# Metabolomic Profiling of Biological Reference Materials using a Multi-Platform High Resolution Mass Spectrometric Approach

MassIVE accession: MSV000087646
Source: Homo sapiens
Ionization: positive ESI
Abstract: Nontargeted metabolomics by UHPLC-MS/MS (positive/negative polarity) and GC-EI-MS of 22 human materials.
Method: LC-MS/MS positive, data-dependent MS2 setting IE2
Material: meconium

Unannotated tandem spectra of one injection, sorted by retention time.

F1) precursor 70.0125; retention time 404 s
- 56.9650=100
- 67.5099=26
- 58.5048=3

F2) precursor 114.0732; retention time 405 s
- 72.9371=100
- 90.9476=66
- 91.0573=21
- 108.9582=15
- 73.0468=5
- 72.0808=4

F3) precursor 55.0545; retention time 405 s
- 55.0545=100
- 53.0389=34
- 53.0026=13
- 51.0232=2
- 50.9469=1

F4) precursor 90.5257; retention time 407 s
- 72.9371=100
- 73.0468=40
- 72.0807=25
- 79.0208=9
- 81.0001=6
- 61.0106=5
- 62.9899=4
- 65.0387=4
- 55.9345=3
- 55.0544=3
- 75.0261=2

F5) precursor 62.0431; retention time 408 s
- 62.0432=100
- 50.9541=3

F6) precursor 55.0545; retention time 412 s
- 55.0545=100
- 53.0389=34
- 53.0025=15
- 51.0233=1

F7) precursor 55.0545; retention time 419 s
- 55.0545=100
- 53.0389=38
- 53.0025=17
- 51.0233=2

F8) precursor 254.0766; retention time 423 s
- 195.1125=100
- 254.0775=27
- 194.1285=16
- 237.1341=12
- 159.0761=7
- 141.0657=4
- 212.1390=4
- 226.0821=2
- 208.0712=2
- 167.1177=2
- 70.0645=2
- 83.0601=2

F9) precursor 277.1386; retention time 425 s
- 132.0654=100
- 106.0498=57
- 86.0600=41
- 231.1335=35
- 60.0445=27
- 144.0654=18
- 85.0283=15
- 88.0392=14
- 102.0551=13
- 213.1227=12
- 72.0807=11
- 259.1287=9
- 231.0505=9
- 118.0860=7
- 86.0316=7
- 218.0741=6
- 144.1380=6
- 116.0704=6
- 60.0809=5
- 130.0866=4
- 74.0601=4
- 259.0901=4
- 114.0545=4
- 200.0619=4
- 100.0752=4
- 185.1276=4
- 223.0383=3
- 98.0597=3

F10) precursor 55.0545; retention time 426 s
- 55.0545=100
- 53.0389=43
- 53.0025=16

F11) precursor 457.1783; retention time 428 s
- 240.0840=100
- 222.0733=67
- 213.1229=12
- 421.1304=8
- 194.0787=8
- 281.1515=7
- 305.1513=6
- 365.1546=6
- 341.1740=6
- 293.1533=6
- 70.0652=5
- 251.1418=4
- 359.1841=4
- 339.1034=4
- 323.1633=4
- 263.1429=3
- 116.0706=3
- 299.1623=3
- 385.0517=3
- 197.0999=3
- 421.6721=3
- 175.9783=3
- 205.8450=3
- 64.9811=2

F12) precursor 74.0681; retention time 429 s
- 56.0579=100
- 74.0681=30
- 56.0498=18
- 57.0337=10
- 71.0291=9
- 68.5263=6
- 59.5214=5
- 56.7101=3
- 60.0333=2

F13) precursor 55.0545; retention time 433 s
- 55.0545=100
- 53.0389=37
- 53.0025=16
- 51.0233=2

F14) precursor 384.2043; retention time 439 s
- 136.0617=100
- 384.2056=43
- 137.0666=23
- 116.0705=5
- 269.1422=4
- 268.1378=4
- 138.0695=3
- 182.0814=3
- 286.1526=2
- 138.0607=2
- 189.0655=2

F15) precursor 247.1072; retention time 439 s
- 230.0808=100
- 229.0968=29
- 144.0807=27
- 202.0860=25
- 184.0755=17
- 170.0597=16
- 156.0806=11
- 144.1015=8
- 212.0702=8
- 201.1021=7
- 168.0804=6
- 160.0755=5
- 183.0913=3
- 188.0701=3
- 158.0962=2
- 130.0650=2
- 173.1071=2

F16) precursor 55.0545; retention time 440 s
- 55.0545=100
- 53.0389=36
- 53.0025=16
- 51.0232=2

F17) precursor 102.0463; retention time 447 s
- 97.0075=100
- 102.0463=21
- 78.9969=14
- 87.0678=9
- 60.0446=7
- 60.9867=4

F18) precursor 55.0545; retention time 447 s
- 55.0545=100
- 53.0389=36
- 53.0025=17
- 51.0233=1

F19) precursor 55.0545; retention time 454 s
- 55.0545=100
- 53.0389=33
- 53.0025=16
- 51.0233=1

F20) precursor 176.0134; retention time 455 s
- 125.0024=100
- 158.0026=38
- 106.9918=34
- 176.0131=25
- 97.0076=13
- 153.0505=8
- 158.0598=6
- 167.0494=4
- 130.0320=4
- 99.0033=4

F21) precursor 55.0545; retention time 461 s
- 55.0545=100
- 53.0389=38
- 53.0025=15
- 51.0231=1

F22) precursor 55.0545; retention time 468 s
- 55.0545=100
- 53.0389=41
- 53.0025=18
- 51.0234=2
- 52.0182=1

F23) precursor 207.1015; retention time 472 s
- 207.0995=100
- 189.0907=95
- 161.0958=63
- 147.0802=52
- 143.0854=29
- 107.0489=22
- 171.0805=17
- 119.0854=14
- 129.0701=14
- 91.0540=12
- 83.0490=11
- 95.0491=10
- 85.0283=8
- 105.0699=7
- 133.1009=6
- 123.0435=6
- 81.0334=5
- 70.0651=5
- 145.0646=5
- 111.0437=5
- 67.0544=5
- 151.0390=4
- 175.0394=4
- 55.0182=4
- 161.0587=4
- 145.1008=4
- 79.0543=4
- 119.0493=3

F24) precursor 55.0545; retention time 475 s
- 55.0545=100
- 53.0389=36
- 53.0025=15
- 51.0233=2
- 52.0185=1

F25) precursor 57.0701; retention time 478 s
- 53.0026=100

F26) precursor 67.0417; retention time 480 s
- 65.0387=100
- 53.0025=23
- 56.9648=16
- 53.0792=16
- 58.4930=14

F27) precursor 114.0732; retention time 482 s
- 72.9371=100
- 90.9476=65
- 91.0572=61
- 108.9581=18
- 73.0467=16
- 72.0807=6
- 68.0496=4

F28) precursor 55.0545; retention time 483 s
- 55.0545=100
- 53.0389=35
- 53.0025=18
- 51.0232=1

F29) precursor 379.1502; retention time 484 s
- 379.1490=100
- 361.1384=51
- 319.1281=32
- 216.0876=16
- 286.0928=11
- 301.1175=10
- 302.1017=6
- 361.1990=3
- 343.1876=2
- 281.1491=2
- 325.1805=2
- 258.0982=2
- 246.0984=2
- 320.1121=1
- 347.1092=1
- 204.0885=1
- 92.0805=1
- 315.1194=1

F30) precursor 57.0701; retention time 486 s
- 53.0025=100
